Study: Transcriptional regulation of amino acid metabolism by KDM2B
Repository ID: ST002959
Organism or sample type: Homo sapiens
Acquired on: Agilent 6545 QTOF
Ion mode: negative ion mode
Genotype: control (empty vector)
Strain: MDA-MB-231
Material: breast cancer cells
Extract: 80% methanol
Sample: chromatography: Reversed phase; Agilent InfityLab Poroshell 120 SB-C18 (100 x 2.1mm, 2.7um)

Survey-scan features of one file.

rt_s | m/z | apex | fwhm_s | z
85 | 386.0168 | 1.9e5 | 3 | -
85 | 211.0008 | 1.4e5 | 3 | -
85 | 487.9876 | 1.3e5 | 3 | -
85 | 749.0757 | 1.3e5 | 3 | -
85 | 638.0047 | 1.2e5 | 3 | -
85 | 919.0007 | 1.1e5 | 3 | -
85 | 514.0252 | 1.1e5 | 3 | -
85 | 741.4871 | 8.8e4 | 3 | -
85 | 478.4863 | 8.4e4 | 3 | -
85 | 476.0240 | 7.3e4 | 3 | -
85 | 336.0510 | 7.1e4 | 5 | -
85 | 985.0960 | 6.6e4 | 3 | -
85 | 543.0046 | 6.1e4 | 3 | -
85 | 555.9894 | 6.0e4 | 5 | -
85 | 382.0000 | 5.8e4 | 3 | -
85 | 263.0581 | 5.2e4 | 5 | -
86 | 976.9822 | 3.2e5 | 3 | 1
86 | 119.0337 | 2.7e5 | 6 | -
86 | 869.0476 | 2.0e5 | 3 | 1
86 | 575.9518 | 1.9e5 | 3 | -
86 | 891.0296 | 1.7e5 | 3 | -
86 | 714.0669 | 1.4e5 | 3 | -
86 | 539.9934 | 1.4e5 | 4 | -
86 | 497.1033 | 1.2e5 | 3 | -
86 | 465.9823 | 1.1e5 | 6 | -
86 | 623.0594 | 1.1e5 | 3 | -
86 | 970.9933 | 9.7e4 | 4 | -
86 | 752.4766 | 9.2e4 | 3 | -
86 | 495.9857 | 7.8e4 | 3 | -
86 | 998.9652 | 7.7e4 | 3 | -
86 | 98.9544 | 7.5e4 | 3 | -
86 | 1012.9847 | 6.0e4 | 5 | -
86 | 763.4644 | 5.8e4 | 3 | -
86 | 1029.0583 | 5.6e4 | 3 | -
86 | 745.9054 | 5.6e4 | 5 | -
86 | 265.0376 | 5.5e4 | 4 | -
86 | 535.0373 | 4.8e4 | 10 | -
86 | 122.0233 | 4.5e4 | 17 | -
86 | 1020.9471 | 4.0e4 | 3 | -
86 | 123.0075 | 3.9e4 | 18 | -
86 | 1077.0645 | 3.8e4 | 3 | -
87 | 499.9752 | 3.6e5 | 6 | -
87 | 482.1030 | 2.9e5 | 3 | 1
87 | 463.9994 | 2.8e5 | 6 | 1
87 | 598.0224 | 2.7e5 | 3 | -
87 | 408.9767 | 2.6e5 | 3 | -
87 | 563.9528 | 2.4e5 | 3 | -
87 | 595.9586 | 2.1e5 | 11 | -
87 | 207.0503 | 1.6e5 | 18 | -
87 | 543.9443 | 1.6e5 | 10 | -
87 | 762.0770 | 1.5e5 | 3 | -
87 | 102.0182 | 1.4e5 | 6 | -
87 | 561.9767 | 1.4e5 | 6 | -
87 | 485.1013 | 1.3e5 | 6 | -
87 | 784.0613 | 1.3e5 | 3 | -
87 | 216.0189 | 1.2e5 | 5 | -
87 | 501.9737 | 1.2e5 | 7 | -
87 | 949.0127 | 1.1e5 | 3 | -
87 | 772.0419 | 1.1e5 | 2 | -
87 | 750.0586 | 1.0e5 | 2 | -
87 | 1034.9651 | 1.0e5 | 4 | -
87 | 852.0087 | 9.5e4 | 3 | -
87 | 304.9917 | 9.2e4 | 3 | -
87 | 504.0854 | 8.2e4 | 4 | -
87 | 350.9499 | 7.9e4 | 3 | -
87 | 294.0055 | 7.5e4 | 4 | -
87 | 518.4697 | 7.5e4 | 4 | -
87 | 725.0054 | 7.3e4 | 3 | -
87 | 1056.9489 | 6.4e4 | 5 | -
87 | 800.0280 | 5.5e4 | 3 | -
87 | 973.0093 | 5.1e4 | 5 | -
87 | 1078.9303 | 4.4e4 | 4 | -
87 | 781.9520 | 4.2e4 | 3 | -
87 | 386.5434 | 3.9e4 | 3 | -
88 | 250.9284 | 3.5e5 | 5 | -
88 | 479.0329 | 3.4e5 | 3 | -
88 | 352.0322 | 3.4e5 | 3 | -
88 | 214.9509 | 3.2e5 | 3 | -
88 | 253.9870 | 2.9e5 | 5 | -
88 | 222.9829 | 2.4e5 | 3 | -
88 | 445.0208 | 2.4e5 | 3 | -
88 | 705.9561 | 2.3e5 | 4 | -
88 | 421.0067 | 2.2e5 | 3 | -
88 | 255.9841 | 1.3e5 | 4 | -
88 | 348.9733 | 1.3e5 | 3 | -
88 | 620.0021 | 1.1e5 | 3 | -
88 | 525.9649 | 9.6e4 | 3 | -
88 | 830.0251 | 9.0e4 | 3 | -
88 | 372.9321 | 8.5e4 | 3 | -
88 | 510.0047 | 7.7e4 | 5 | -
88 | 334.9110 | 5.6e4 | 3 | -
88 | 346.0214 | 5.5e4 | 3 | -
88 | 723.9235 | 5.4e4 | 5 | -
88 | 873.9873 | 5.2e4 | 3 | -
88 | 431.0920 | 3.6e4 | 3 | -
88 | 310.9316 | 2.2e5 | 5 | -
88 | 126.0184 | 1.5e5 | 5 | -
88 | 391.0157 | 1.4e5 | 4 | -
88 | 280.9424 | 1.2e5 | 4 | -
88 | 297.0705 | 1.1e5 | 4 | -
88 | 315.9874 | 7.8e4 | 3 | -
88 | 386.8308 | 6.7e4 | 3 | -
88 | 428.9140 | 6.5e4 | 3 | -
88 | 311.9458 | 5.5e4 | 5 | -
88 | 579.9144 | 4.8e4 | 6 | -
88 | 536.9562 | 4.7e4 | 4 | -
89 | 112.0390 | 3.4e5 | 5 | -
89 | 190.0170 | 3.2e5 | 5 | -
89 | 288.0537 | 3.0e5 | 3 | -
89 | 302.0494 | 3.0e5 | 3 | -
89 | 272.9109 | 2.9e5 | 3 | -
89 | 235.0264 | 2.0e5 | 5 | -
89 | 111.0186 | 1.7e5 | 7 | -
89 | 328.8721 | 1.6e5 | 3 | -
89 | 382.9843 | 1.5e5 | 5 | -
89 | 567.9159 | 1.5e5 | 10 | -
89 | 306.8904 | 1.3e5 | 3 | -
89 | 438.9467 | 9.6e4 | 5 | -
89 | 360.0079 | 6.7e4 | 3 | -
89 | 312.9289 | 6.3e4 | 5 | -
89 | 234.0300 | 5.7e4 | 5 | -
89 | 440.9420 | 5.3e4 | 4 | -
89 | 697.0070 | 5.1e4 | 3 | -
89 | 137.0232 | 3.9e4 | 13 | -
89 | 675.0256 | 3.7e4 | 5 | -
90 | 206.0010 | 3.2e5 | 4 | -
90 | 261.9633 | 2.2e5 | 4 | -
90 | 266.0050 | 1.8e5 | 5 | -
90 | 244.0224 | 1.6e5 | 4 | -
90 | 263.9603 | 1.5e5 | 3 | -
90 | 667.8689 | 1.2e5 | 6 | -
90 | 247.9763 | 1.2e5 | 4 | -
90 | 496.1187 | 1.0e5 | 4 | -
90 | 182.0215 | 1.0e5 | 5 | -
90 | 504.9432 | 9.9e4 | 14 | -
90 | 321.9191 | 8.1e4 | 4 | -
90 | 319.9221 | 7.7e4 | 4 | -
90 | 727.8695 | 6.3e4 | 6 | -
90 | 601.9033 | 5.9e4 | 11 | -
90 | 594.8777 | 5.6e4 | 5 | -
90 | 725.8257 | 5.5e4 | 7 | -
90 | 269.9585 | 5.5e4 | 4 | -
90 | 518.1005 | 4.9e4 | 3 | -
90 | 644.9887 | 4.2e4 | 6 | -
90 | 337.0553 | 3.9e4 | 4 | -
90 | 535.9556 | 3.9e4 | 7 | -
90 | 648.9325 | 3.8e4 | 8 | -
90 | 118.9293 | 3.7e4 | 9 | -
90 | 116.0339 | 3.8e5 | 3 | -
90 | 98.0233 | 1.9e5 | 6 | -
90 | 192.0328 | 1.8e5 | 4 | -
90 | 286.0701 | 1.5e5 | 4 | -
90 | 278.8297 | 1.5e5 | 8 | -
90 | 326.7600 | 1.2e5 | 6 | -
90 | 288.8588 | 1.2e5 | 8 | -
90 | 743.9738 | 8.1e4 | 7 | -
90 | 384.7180 | 5.6e4 | 5 | -
90 | 608.9141 | 5.1e4 | 6 | -
90 | 598.9414 | 4.8e4 | 4 | -
90 | 184.0189 | 4.8e4 | 3 | -
90 | 258.8733 | 4.8e4 | 10 | -
90 | 723.8297 | 4.7e4 | 6 | -
90 | 745.9713 | 4.7e4 | 7 | -
90 | 230.0472 | 4.6e4 | 4 | -
90 | 294.8244 | 4.5e4 | 6 | -
90 | 226.8160 | 4.4e4 | 6 | -
90 | 392.8019 | 4.0e4 | 5 | -
90 | 138.9134 | 3.7e4 | 8 | -
91 | 214.8834 | 3.4e5 | 7 | -
91 | 210.8417 | 3.3e5 | 7 | -
91 | 270.8456 | 2.9e5 | 4 | -
91 | 266.8040 | 2.6e5 | 6 | -
91 | 208.8443 | 2.4e5 | 8 | -
91 | 220.8707 | 1.5e5 | 9 | -
91 | 104.0338 | 8.5e4 | 6 | -
91 | 332.8457 | 8.4e4 | 6 | -
91 | 246.9921 | 7.8e4 | 3 | -
91 | 280.8266 | 7.3e4 | 7 | -
91 | 236.8654 | 7.0e4 | 8 | -
91 | 244.8976 | 6.1e4 | 6 | -
91 | 284.7747 | 5.6e4 | 6 | -
91 | 336.7883 | 5.5e4 | 5 | -
91 | 314.8353 | 5.2e4 | 7 | -
91 | 292.8270 | 4.2e4 | 5 | -
91 | 174.0084 | 4.2e4 | 7 | -
91 | 244.1298 | 4.2e4 | 3 | -
91 | 359.1682 | 3.9e4 | 4 | -
92 | 215.0323 | 2.9e5 | 7 | -
92 | 134.9420 | 2.7e5 | 5 | -
92 | 231.0983 | 2.5e5 | 4 | -
92 | 238.9311 | 1.9e5 | 8 | -
92 | 228.9023 | 1.8e5 | 8 | -
92 | 218.8733 | 1.6e5 | 8 | -
92 | 330.8017 | 1.6e5 | 5 | -
92 | 173.0557 | 1.5e5 | 2 | -
92 | 234.8683 | 1.4e5 | 6 | -
92 | 140.9116 | 1.2e5 | 8 | -
92 | 256.8764 | 1.2e5 | 9 | -
92 | 328.8041 | 1.2e5 | 5 | -
92 | 298.8877 | 1.1e5 | 8 | -
92 | 296.8899 | 1.1e5 | 8 | -
92 | 180.0326 | 9.9e4 | 2 | -
92 | 506.1558 | 9.2e4 | 4 | -
92 | 119.9456 | 8.6e4 | 8 | -
92 | 98.9476 | 8.1e4 | 5 | -
92 | 334.8431 | 5.9e4 | 6 | -
92 | 324.7623 | 5.4e4 | 6 | -
92 | 301.0178 | 4.8e4 | 4 | -
92 | 254.9260 | 4.5e4 | 6 | -
92 | 290.9034 | 4.5e4 | 6 | -
92 | 346.8173 | 4.4e4 | 6 | -
92 | 100.0073 | 4.4e4 | 8 | -
92 | 366.8744 | 4.2e4 | 4 | -
92 | 242.0778 | 4.0e4 | 3 | -
92 | 532.4440 | 4.0e4 | 13 | -
92 | 395.1456 | 3.8e4 | 3 | -
92 | 264.9731 | 3.6e5 | 4 | -
92 | 204.9693 | 3.6e5 | 4 | -
92 | 235.0392 | 2.8e5 | 4 | -
92 | 282.9137 | 2.5e5 | 5 | -
92 | 215.9912 | 2.0e5 | 4 | -
92 | 284.9101 | 1.8e5 | 4 | -
92 | 178.0171 | 1.7e5 | 4 | -
92 | 222.9150 | 1.7e5 | 7 | -
92 | 194.0579 | 1.5e5 | 4 | -
92 | 240.9283 | 1.2e5 | 7 | -
92 | 230.8993 | 1.2e5 | 6 | -
92 | 306.9187 | 1.1e5 | 6 | -
92 | 166.0267 | 1.1e5 | 4 | -
92 | 276.8321 | 9.4e4 | 8 | -
92 | 340.8714 | 9.0e4 | 4 | -
92 | 617.9403 | 6.5e4 | 10 | -
92 | 342.8687 | 6.3e4 | 4 | -
92 | 199.0369 | 6.1e4 | 4 | -
92 | 354.8492 | 4.8e4 | 6 | -
92 | 356.8462 | 4.6e4 | 8 | -
92 | 673.9925 | 4.5e4 | 4 | -
92 | 281.0543 | 4.4e4 | 7 | -
92 | 364.8778 | 4.4e4 | 6 | -
92 | 290.0885 | 4.0e4 | 4 | -
92 | 384.9347 | 3.8e4 | 7 | -
92 | 302.9710 | 3.7e4 | 4 | -
92 | 400.8277 | 3.7e4 | 4 | -
93 | 329.9843 | 2.3e5 | 4 | -
93 | 213.0012 | 1.7e5 | 4 | -
93 | 232.9440 | 1.2e5 | 10 | -
93 | 503.9588 | 1.1e5 | 17 | -
93 | 313.0180 | 1.0e5 | 4 | -
93 | 610.0566 | 8.9e4 | 5 | -
93 | 344.9138 | 8.0e4 | 4 | -
93 | 316.9477 | 7.8e4 | 7 | -
93 | 335.0002 | 7.5e4 | 3 | -
93 | 460.9545 | 7.4e4 | 8 | -
93 | 646.0347 | 7.0e4 | 5 | -
93 | 497.1029 | 6.7e4 | 4 | -
93 | 292.9424 | 6.1e4 | 4 | -
93 | 695.9751 | 5.5e4 | 4 | -
93 | 374.9071 | 5.3e4 | 6 | -
93 | 260.9319 | 4.4e4 | 4 | -
93 | 350.9009 | 4.0e4 | 3 | -
93 | 643.8880 | 3.9e4 | 7 | -
93 | 402.8734 | 3.8e4 | 4 | -
94 | 492.0770 | 1.5e5 | 4 | -
94 | 217.1186 | 1.4e5 | 4 | -
94 | 514.0585 | 1.3e5 | 4 | 1
94 | 243.0622 | 1.2e5 | 4 | -
94 | 519.9313 | 1.2e5 | 4 | -
94 | 853.0521 | 7.9e4 | 4 | -
94 | 129.0545 | 7.1e4 | 20 | -
94 | 536.0422 | 6.9e4 | 4 | -
94 | 875.0341 | 6.8e4 | 4 | -
94 | 579.8886 | 5.0e4 | 3 | -
94 | 299.0372 | 4.4e4 | 4 | -
94 | 668.0162 | 4.2e4 | 4 | -
95 | 461.9729 | 3.2e5 | 4 | 1
95 | 466.0159 | 2.1e5 | 4 | 1
95 | 472.0011 | 1.8e5 | 4 | -
95 | 382.0322 | 1.5e5 | 4 | -
95 | 693.1193 | 1.5e5 | 4 | -
95 | 142.0497 | 1.2e5 | 5 | -
95 | 523.9741 | 1.0e5 | 3 | -
95 | 715.1007 | 7.8e4 | 3 | -
95 | 160.0605 | 7.8e4 | 5 | -
95 | 88.0025 | 7.2e4 | 16 | -
95 | 198.0345 | 6.2e4 | 4 | -
95 | 473.9993 | 5.5e4 | 2 | -
95 | 577.8903 | 4.6e4 | 4 | -
95 | 210.9828 | 4.0e4 | 7 | -
95 | 336.0875 | 2.9e5 | 4 | 1
95 | 170.9433 | 2.4e5 | 9 | -
95 | 394.0454 | 1.7e5 | 4 | -
95 | 434.0643 | 1.1e5 | 4 | -
95 | 683.1497 | 9.2e4 | 3 | -
95 | 416.0283 | 8.3e4 | 3 | -
95 | 897.0151 | 6.7e4 | 4 | -
95 | 86.0231 | 6.4e4 | 5 | -
95 | 178.9995 | 6.2e4 | 4 | -
95 | 604.9061 | 6.0e4 | 12 | -
95 | 384.0302 | 5.8e4 | 4 | -
95 | 309.0398 | 5.0e4 | 5 | -
95 | 583.9293 | 3.9e4 | 3 | -
96 | 199.8043 | 3.1e5 | 8 | -
96 | 180.9720 | 2.9e5 | 7 | -
96 | 176.0555 | 2.8e5 | 5 | -
96 | 410.0275 | 2.3e5 | 4 | -
96 | 248.0402 | 1.9e5 | 4 | -
96 | 173.0057 | 1.3e5 | 5 | -
96 | 245.0305 | 1.0e5 | 3 | -
96 | 189.0203 | 1.0e5 | 6 | -
96 | 228.0637 | 8.7e4 | 18 | -
96 | 137.0343 | 8.6e4 | 3 | -
96 | 207.8360 | 6.9e4 | 7 | -
96 | 205.8390 | 6.8e4 | 5 | -
96 | 201.8015 | 6.5e4 | 4 | -
96 | 372.0636 | 4.9e4 | 4 | -
96 | 219.0094 | 4.5e4 | 4 | -
96 | 576.9108 | 4.1e4 | 8 | -
97 | 835.0570 | 3.2e5 | 3 | -
97 | 311.0375 | 5.4e4 | 4 | -
97 | 301.0649 | 4.8e4 | 4 | -
98 | 733.1188 | 3.1e5 | 3 | -
98 | 360.0479 | 3.0e5 | 4 | -
98 | 964.2094 | 2.9e5 | 3 | 1
98 | 206.0662 | 2.2e5 | 4 | -
98 | 867.1591 | 1.1e5 | 6 | 2
98 | 877.6482 | 7.8e4 | 7 | -
99 | 1084.7751 | 3.5e5 | 3 | 2
99 | 667.1326 | 3.2e5 | 6 | 1
99 | 931.2356 | 2.6e5 | 4 | 2
99 | 420.0697 | 2.2e5 | 3 | -
99 | 651.1157 | 1.6e5 | 6 | -
99 | 713.6179 | 9.2e4 | 5 | -
99 | 629.1554 | 3.8e5 | 4 | 1
99 | 260.0705 | 3.6e5 | 5 | -
99 | 305.0875 | 2.4e5 | 5 | -
99 | 254.0777 | 1.9e5 | 5 | -
99 | 936.2417 | 1.8e5 | 3 | -
99 | 1089.7829 | 1.7e5 | 3 | -
99 | 627.1396 | 1.5e5 | 5 | -
99 | 661.1461 | 1.4e5 | 4 | -
99 | 1020.2024 | 1.3e5 | 5 | 2
99 | 274.1049 | 1.0e5 | 6 | -
99 | 1090.2832 | 9.3e4 | 3 | -
99 | 276.0655 | 8.9e4 | 4 | -
99 | 160.0060 | 7.8e4 | 5 | -
99 | 947.2316 | 7.3e4 | 3 | -
99 | 1018.2206 | 7.3e4 | 5 | -
99 | 94.9935 | 6.9e4 | 3 | -
99 | 829.0676 | 6.5e4 | 8 | -
100 | 320.0550 | 3.3e5 | 6 | -
100 | 1098.2584 | 2.7e5 | 3 | 2
100 | 370.0556 | 2.6e5 | 5 | -
100 | 952.2358 | 1.8e5 | 4 | -
100 | 595.1504 | 1.2e5 | 7 | -
100 | 538.1467 | 1.1e5 | 4 | -
100 | 791.1035 | 5.4e4 | 6 | -
100 | 290.1004 | 5.1e4 | 3 | -
101 | 248.0226 | 2.0e5 | 3 | -
101 | 321.0626 | 1.3e5 | 6 | -
101 | 88.0390 | 1.1e5 | 5 | -
101 | 1109.2480 | 1.1e5 | 4 | -
101 | 228.0984 | 9.7e4 | 5 | -
101 | 1123.2307 | 9.4e4 | 3 | -
101 | 210.0877 | 9.2e4 | 6 | -
101 | 677.1402 | 8.8e4 | 6 | -
101 | 1174.7433 | 8.8e4 | 5 | -
101 | 713.1165 | 8.5e4 | 5 | -
101 | 99.0072 | 7.7e4 | 18 | -
101 | 156.0289 | 5.0e4 | 6 | -
102 | 419.4453 | 1.9e5 | 5 | -
102 | 944.7157 | 1.5e5 | 3 | -
102 | 506.1552 | 1.1e5 | 3 | -
102 | 249.0548 | 1.0e5 | 5 | -
102 | 662.6040 | 1.0e5 | 3 | -
102 | 1001.1753 | 9.8e4 | 3 | -
102 | 692.1122 | 9.2e4 | 6 | -
102 | 744.1280 | 8.8e4 | 4 | -
102 | 837.1500 | 7.9e4 | 4 | -
102 | 369.0711 | 6.0e4 | 6 | -
102 | 212.9787 | 4.1e4 | 6 | -
102 | 991.1650 | 3.0e5 | 6 | 1
102 | 172.0288 | 1.4e5 | 8 | -
102 | 708.1066 | 1.0e5 | 6 | -
102 | 752.1338 | 8.9e4 | 3 | -
102 | 204.0325 | 7.8e4 | 6 | -
103 | 124.9997 | 2.7e5 | 6 | -
103 | 555.1167 | 2.1e5 | 3 | -
103 | 503.1074 | 2.0e5 | 5 | -
103 | 584.0465 | 1.8e5 | 5 | -
103 | 278.1248 | 1.7e5 | 10 | -
103 | 418.0905 | 1.7e5 | 6 | -
103 | 730.0913 | 1.6e5 | 5 | 1
103 | 891.1290 | 1.3e5 | 4 | -
103 | 164.0376 | 1.2e5 | 9 | -
103 | 789.0631 | 1.0e5 | 4 | -
103 | 126.9967 | 9.7e4 | 5 | -
103 | 710.0792 | 7.6e4 | 8 | -
103 | 659.1249 | 7.2e4 | 3 | -
103 | 286.0542 | 6.7e4 | 4 | -
103 | 815.0746 | 5.7e4 | 7 | -
